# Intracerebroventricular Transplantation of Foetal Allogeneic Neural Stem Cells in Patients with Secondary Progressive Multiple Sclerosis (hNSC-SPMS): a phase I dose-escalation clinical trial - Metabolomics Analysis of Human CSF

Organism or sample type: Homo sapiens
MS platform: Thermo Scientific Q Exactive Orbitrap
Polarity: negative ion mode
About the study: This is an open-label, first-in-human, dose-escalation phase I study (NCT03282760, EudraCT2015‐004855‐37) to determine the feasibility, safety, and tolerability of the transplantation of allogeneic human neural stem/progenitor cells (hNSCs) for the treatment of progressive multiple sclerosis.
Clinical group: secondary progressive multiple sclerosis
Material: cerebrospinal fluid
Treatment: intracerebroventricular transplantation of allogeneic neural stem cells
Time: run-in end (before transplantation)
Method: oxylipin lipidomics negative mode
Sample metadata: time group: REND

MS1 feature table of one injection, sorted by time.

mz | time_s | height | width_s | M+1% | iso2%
114.9351 | 162 | 2.6e4 | 67 | - | -
245.9834 | 162 | 2.2e4 | 70 | - | -
208.0613 | 162 | 2.2e4 | 8 | - | -
205.9879 | 163 | 3.6e4 | 69 | - | -
333.2076 | 163 | 3.5e4 | 3 | - | -
127.0388 | 163 | 2.5e4 | 3 | - | -
339.1816 | 163 | 2.7e4 | 3 | - | -
197.1178 | 163 | 2.6e4 | 83 | - | -
219.8453 | 163 | 2.6e4 | 51 | - | -
315.0416 | 163 | 2.2e4 | 55 | - | -
303.1816 | 165 | 3.8e4 | 3 | - | -
431.2290 | 166 | 1.2e5 | 6 | 22 | -
245.0833 | 166 | 3.6e4 | 2 | - | -
204.9800 | 167 | 2.1e4 | 67 | - | -
240.0638 | 168 | 3.6e4 | 12 | - | -
310.1640 | 168 | 3.8e4 | 4 | - | -
237.0439 | 168 | 3.4e4 | 4 | - | -
127.0388 | 168 | 2.8e4 | 4 | - | -
661.9980 | 168 | 2.4e4 | 58 | - | -
166.0500 | 168 | 2.3e4 | 21 | - | -
146.9224 | 169 | 6.3e4 | 7 | - | -
226.9867 | 169 | 7.6e4 | 5 | - | -
170.8325 | 169 | 7.1e4 | 79 | - | -
385.0503 | 169 | 2.9e4 | 5 | - | -
159.8930 | 170 | 6.2e4 | 150 | - | -
353.0140 | 171 | 4.6e4 | 3 | - | -
367.0141 | 171 | 3.3e4 | 3 | - | -
300.0257 | 171 | 1.3e5 | 3 | - | -
301.0235 | 171 | 9.6e4 | 3 | - | -
225.0074 | 171 | 8.7e4 | 4 | - | -
345.0323 | 171 | 4.2e4 | 3 | - | -
183.9124 | 171 | 3.6e4 | 64 | - | -
201.1491 | 171 | 3.1e4 | 60 | - | -
251.0962 | 172 | 3.6e4 | 7 | - | -
178.9932 | 172 | 2.2e4 | 69 | - | -
127.0388 | 173 | 2.9e4 | 3 | - | -
322.0000 | 173 | 2.1e4 | 7 | - | -
179.0707 | 176 | 7.2e4 | 3 | - | -
222.0848 | 176 | 2.4e4 | 8 | - | -
212.9157 | 177 | 3.0e4 | 128 | - | -
